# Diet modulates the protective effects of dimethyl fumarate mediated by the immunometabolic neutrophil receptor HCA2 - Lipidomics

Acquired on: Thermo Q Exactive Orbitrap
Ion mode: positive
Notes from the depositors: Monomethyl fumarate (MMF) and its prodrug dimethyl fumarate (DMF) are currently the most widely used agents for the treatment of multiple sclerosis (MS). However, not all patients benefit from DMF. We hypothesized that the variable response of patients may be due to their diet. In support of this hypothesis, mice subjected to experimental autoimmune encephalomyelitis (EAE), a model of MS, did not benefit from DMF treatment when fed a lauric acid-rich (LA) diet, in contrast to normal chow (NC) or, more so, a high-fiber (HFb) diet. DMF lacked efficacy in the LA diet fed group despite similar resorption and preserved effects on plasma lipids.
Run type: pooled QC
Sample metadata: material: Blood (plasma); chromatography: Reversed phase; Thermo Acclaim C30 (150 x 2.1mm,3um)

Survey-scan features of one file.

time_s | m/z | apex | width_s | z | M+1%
353 | 698.473 | 4.7e5 | 10 | 1 | 44
353 | 665.496 | 4.6e5 | 10 | 1 | 44
353 | 822.293 | 4.4e5 | 46 | - | -
353 | 855.565 | 3.8e5 | 47 | - | -
353 | 844.306 | 3.5e5 | 46 | 1 | 60
353 | 552.483 | 2.9e5 | 8 | - | -
353 | 1076.038 | 2.1e5 | 33 | - | -
353 | 543.342 | 1.8e5 | 7 | - | -
353 | 845.564 | 1.7e5 | 23 | - | -
355 | 580.433 | 6.7e6 | 13 | 1 | 33
355 | 811.537 | 4.2e5 | 44 | 2 | 55
355 | 833.299 | 3.5e5 | 48 | 2 | 63
355 | 822.540 | 3.3e5 | 30 | 2 | 67
355 | 789.022 | 2.5e5 | 52 | - | -
355 | 995.620 | 2.5e5 | 7 | - | -
355 | 927.944 | 1.9e5 | 37 | - | -
355 | 856.068 | 1.7e5 | 45 | - | -
357 | 676.491 | 1.5e6 | 17 | 1 | 43
357 | 855.815 | 2.1e5 | 46 | - | -
357 | 866.823 | 1.8e5 | 50 | - | -
359 | 811.286 | 4.5e5 | 44 | 2 | 54
359 | 833.551 | 3.5e5 | 49 | 2 | 60
359 | 1061.363 | 2.8e5 | 30 | - | -
359 | 508.457 | 2.6e5 | 7 | 1 | 31
359 | 801.035 | 2.2e5 | 24 | - | -
359 | 823.300 | 2.1e5 | 26 | - | -
359 | 778.769 | 2.1e5 | 44 | - | -
359 | 1061.698 | 1.7e5 | 38 | 1 | 63
361 | 726.507 | 1.0e6 | 12 | 1 | 49
361 | 789.273 | 3.4e5 | 42 | 1 | 60
361 | 800.782 | 3.0e5 | 32 | 2 | 77
361 | 811.035 | 2.5e5 | 57 | - | -
361 | 1046.018 | 2.4e5 | 52 | 3 | 159
361 | 844.809 | 2.1e5 | 52 | - | -
361 | 812.546 | 1.9e5 | 26 | - | -
363 | 1047.023 | 2.4e5 | 37 | - | -
363 | 632.465 | 2.2e5 | 17 | 1 | 46
363 | 790.028 | 1.9e5 | 40 | 2 | 72
365 | 800.531 | 3.4e5 | 48 | 1 | 45
365 | 1032.347 | 3.0e5 | 37 | 1 | 71
365 | 1231.763 | 2.7e5 | 9 | 1 | 73
365 | 1226.808 | 2.6e5 | 9 | 1 | 76
365 | 1247.740 | 2.3e5 | 11 | 1 | 71
365 | 789.776 | 2.0e5 | 51 | 1 | 40
365 | 745.247 | 1.8e5 | 51 | - | -
366 | 1031.679 | 5.2e5 | 34 | - | -
366 | 1017.672 | 3.9e5 | 34 | - | -
366 | 778.267 | 3.0e5 | 44 | 1 | 46
366 | 778.015 | 2.0e5 | 58 | 2 | 139
366 | 1047.360 | 2.0e5 | 27 | 3 | 115
366 | 823.570 | 1.9e5 | 24 | - | -
366 | 1060.693 | 1.8e5 | 53 | 3 | 162
368 | 780.554 | 5.2e5 | 10 | 1 | 53
368 | 475.297 | 2.1e5 | 7 | - | -
369 | 789.525 | 3.5e5 | 48 | - | -
369 | 820.549 | 2.2e5 | 17 | - | -
369 | 767.009 | 1.7e5 | 55 | 2 | 151
371 | 702.507 | 5.0e6 | 13 | 1 | 42
371 | 1001.993 | 5.2e5 | 53 | 3 | 166
371 | 1016.668 | 5.1e5 | 50 | 3 | 126
371 | 724.489 | 5.0e5 | 13 | 1 | 45
371 | 1032.013 | 5.0e5 | 28 | 1 | 57
371 | 649.528 | 4.6e5 | 12 | 1 | 38
371 | 1018.346 | 3.3e5 | 25 | 3 | 92
371 | 1032.685 | 3.2e5 | 28 | - | -
371 | 1031.344 | 3.0e5 | 36 | - | -
371 | 756.254 | 2.7e5 | 45 | 1 | 36
371 | 767.260 | 2.6e5 | 44 | 2 | 57
371 | 468.383 | 1.8e5 | 9 | - | -
371 | 989.666 | 1.8e5 | 22 | - | -
371 | 993.656 | 1.7e5 | 37 | 1 | 39
372 | 987.318 | 5.6e5 | 56 | 3 | 159
372 | 1018.009 | 3.7e5 | 25 | 1 | 45
375 | 661.528 | 1.1e6 | 11 | 1 | 39
375 | 776.579 | 3.3e5 | 14 | - | -
375 | 683.510 | 3.2e5 | 9 | 1 | 37
375 | 606.476 | 2.6e5 | 10 | 1 | 43
377 | 774.565 | 6.4e5 | 21 | 1 | 43
377 | 957.967 | 6.1e5 | 56 | 3 | 153
377 | 972.643 | 6.1e5 | 47 | 3 | 146
377 | 988.322 | 4.3e5 | 37 | 3 | 106
377 | 756.506 | 2.0e5 | 36 | 2 | 53
379 | 943.292 | 5.6e5 | 42 | 3 | 140
379 | 928.617 | 4.6e5 | 52 | 3 | 152
379 | 594.449 | 1.9e5 | 13 | - | -
380 | 852.555 | 2.1e5 | 15 | 1 | 55
380 | 585.413 | 2.0e5 | 9 | 1 | 34
380 | 725.560 | 1.8e5 | 12 | 1 | 48
383 | 850.253 | 5.7e5 | 9 | 1 | 86
383 | 686.183 | 3.5e5 | 10 | 1 | 62
383 | 944.970 | 3.3e5 | 24 | - | -
383 | 1138.758 | 3.2e5 | 9 | 1 | 77
383 | 1159.687 | 2.4e5 | 9 | 1 | 79
385 | 913.942 | 3.8e5 | 49 | 3 | 151
385 | 1358.782 | 2.4e5 | 10 | 1 | 72
385 | 1143.712 | 2.0e5 | 10 | 1 | 70
386 | 691.539 | 7.2e5 | 11 | 1 | 43
386 | 945.306 | 2.4e5 | 23 | - | -
386 | 900.270 | 2.0e5 | 47 | - | -
386 | 713.521 | 1.9e5 | 11 | 1 | 33
388 | 752.524 | 4.4e5 | 18 | 1 | 48
389 | 856.514 | 2.3e5 | 12 | 1 | 56
389 | 626.216 | 2.3e5 | 7 | 1 | 52
390 | 576.466 | 7.5e5 | 9 | 1 | 33
390 | 914.611 | 5.1e5 | 41 | 1 | 46
390 | 620.430 | 4.7e5 | 9 | 1 | 37
390 | 884.925 | 3.6e5 | 43 | - | -
390 | 929.958 | 2.9e5 | 30 | 1 | 42
390 | 914.946 | 2.7e5 | 39 | 1 | 54
390 | 598.448 | 2.7e5 | 10 | 1 | 40
390 | 930.631 | 1.7e5 | 26 | - | -
392 | 899.266 | 3.2e5 | 50 | 3 | 141
392 | 885.260 | 2.6e5 | 47 | - | -
392 | 722.534 | 2.6e5 | 29 | - | -
392 | 915.282 | 2.0e5 | 38 | 3 | 115
393 | 930.295 | 2.4e5 | 26 | 1 | 23
395 | 592.471 | 4.6e5 | 14 | 1 | 35
395 | 884.590 | 2.6e5 | 59 | 1 | 78
395 | 869.915 | 2.2e5 | 43 | 3 | 126
396 | 479.371 | 2.4e6 | 9 | 1 | 30
396 | 828.555 | 1.2e6 | 15 | 1 | 49
396 | 935.754 | 2.4e5 | 8 | 1 | 52
396 | 495.345 | 1.9e5 | 9 | - | -
398 | 447.345 | 1.7e6 | 18 | 1 | 29
398 | 717.555 | 1.4e6 | 10 | 1 | 44
398 | 594.450 | 1.3e6 | 12 | 1 | 33
398 | 739.537 | 3.5e5 | 12 | - | -
398 | 567.439 | 2.9e5 | 14 | 1 | 37
398 | 712.534 | 2.6e5 | 9 | 1 | 34
398 | 616.432 | 2.4e5 | 12 | 1 | 41
401 | 620.492 | 2.8e5 | 10 | - | -
402 | 566.455 | 7.2e5 | 14 | 1 | 29
402 | 1261.765 | 3.3e5 | 9 | 1 | 76
402 | 1283.747 | 2.1e5 | 9 | 1 | 67
404 | 469.329 | 1.2e6 | 9 | 1 | 29
405 | 878.570 | 1.4e6 | 12 | 1 | 59
407 | 832.513 | 4.8e5 | 13 | 1 | 47
407 | 1247.757 | 1.9e5 | 19 | 1 | 70
410 | 599.428 | 3.4e5 | 10 | 1 | 35
412 | 900.554 | 1.7e5 | 18 | 1 | 60
413 | 772.548 | 1.5e6 | 15 | 1 | 47
413 | 765.512 | 1.1e6 | 11 | 1 | 43
413 | 802.594 | 3.9e5 | 23 | - | -
413 | 833.498 | 3.5e5 | 7 | - | -
413 | 806.886 | 3.1e5 | 15 | - | -
413 | 969.474 | 2.6e5 | 11 | 1 | 48
413 | 817.642 | 2.4e5 | 10 | 1 | 41
413 | 750.504 | 2.3e5 | 24 | 1 | 43
413 | 1001.686 | 2.0e5 | 23 | 2 | 80
415 | 800.519 | 2.4e6 | 12 | 1 | 49
415 | 728.522 | 1.2e6 | 23 | 1 | 46
415 | 868.507 | 4.1e5 | 14 | 1 | 60
415 | 794.530 | 3.7e5 | 17 | 1 | 45
415 | 638.452 | 3.7e5 | 11 | 1 | 43
415 | 512.467 | 3.6e5 | 12 | 1 | 37
415 | 901.487 | 3.3e5 | 11 | 1 | 50
415 | 469.364 | 3.0e5 | 13 | 1 | 34
415 | 713.499 | 2.8e5 | 7 | 1 | 33
415 | 623.502 | 2.6e5 | 27 | - | -
415 | 782.502 | 2.3e5 | 11 | - | -
415 | 807.220 | 2.2e5 | 21 | - | -
415 | 710.517 | 2.2e5 | 9 | 1 | 44
415 | 657.532 | 2.0e5 | 13 | 1 | 48
415 | 808.588 | 1.9e5 | 9 | 1 | 53
415 | 979.672 | 1.9e5 | 18 | 2 | 149
415 | 755.484 | 1.9e5 | 11 | - | -
417 | 822.563 | 4.9e5 | 25 | 1 | 42
417 | 791.876 | 2.9e5 | 14 | 3 | 141
417 | 1535.876 | 2.2e5 | 11 | 1 | 69
417 | 1540.833 | 1.9e5 | 11 | - | -
419 | 783.591 | 7.6e5 | 11 | 1 | 54
419 | 810.527 | 6.4e5 | 11 | 1 | 49
419 | 788.546 | 6.3e5 | 9 | 1 | 41
419 | 777.200 | 4.0e5 | 16 | - | -
419 | 480.277 | 3.6e5 | 9 | 1 | 32
419 | 766.565 | 2.1e5 | 9 | - | -
419 | 498.287 | 2.0e5 | 11 | - | -
419 | 1518.853 | 1.9e5 | 8 | 1 | 78
421 | 1210.811 | 2.7e6 | 12 | 1 | 85
421 | 1215.766 | 1.9e6 | 10 | 1 | 81
421 | 1252.836 | 3.5e5 | 12 | - | -
421 | 767.568 | 1.7e5 | 7 | - | -
422 | 1394.774 | 5.1e6 | 10 | 1 | 76
422 | 1389.819 | 3.6e6 | 10 | 1 | 78
422 | 608.463 | 1.4e6 | 15 | 1 | 41
422 | 1416.756 | 1.2e6 | 10 | 1 | 79
422 | 768.475 | 1.2e6 | 15 | 1 | 48
422 | 1231.740 | 9.9e5 | 10 | 1 | 73
422 | 521.380 | 7.2e5 | 8 | 1 | 33
422 | 719.873 | 6.2e5 | 10 | 2 | 71
422 | 748.547 | 6.0e5 | 16 | - | -
422 | 1484.743 | 5.4e5 | 10 | 1 | 60
422 | 804.612 | 3.6e5 | 16 | - | -
422 | 892.524 | 3.5e5 | 12 | 1 | 51
422 | 630.445 | 3.4e5 | 15 | 1 | 41
422 | 516.424 | 3.2e5 | 10 | - | -
422 | 1226.804 | 2.9e5 | 17 | 1 | 95
422 | 1354.783 | 2.5e5 | 10 | 1 | 90
422 | 957.657 | 2.3e5 | 18 | 2 | 123
422 | 641.414 | 2.2e5 | 12 | - | -
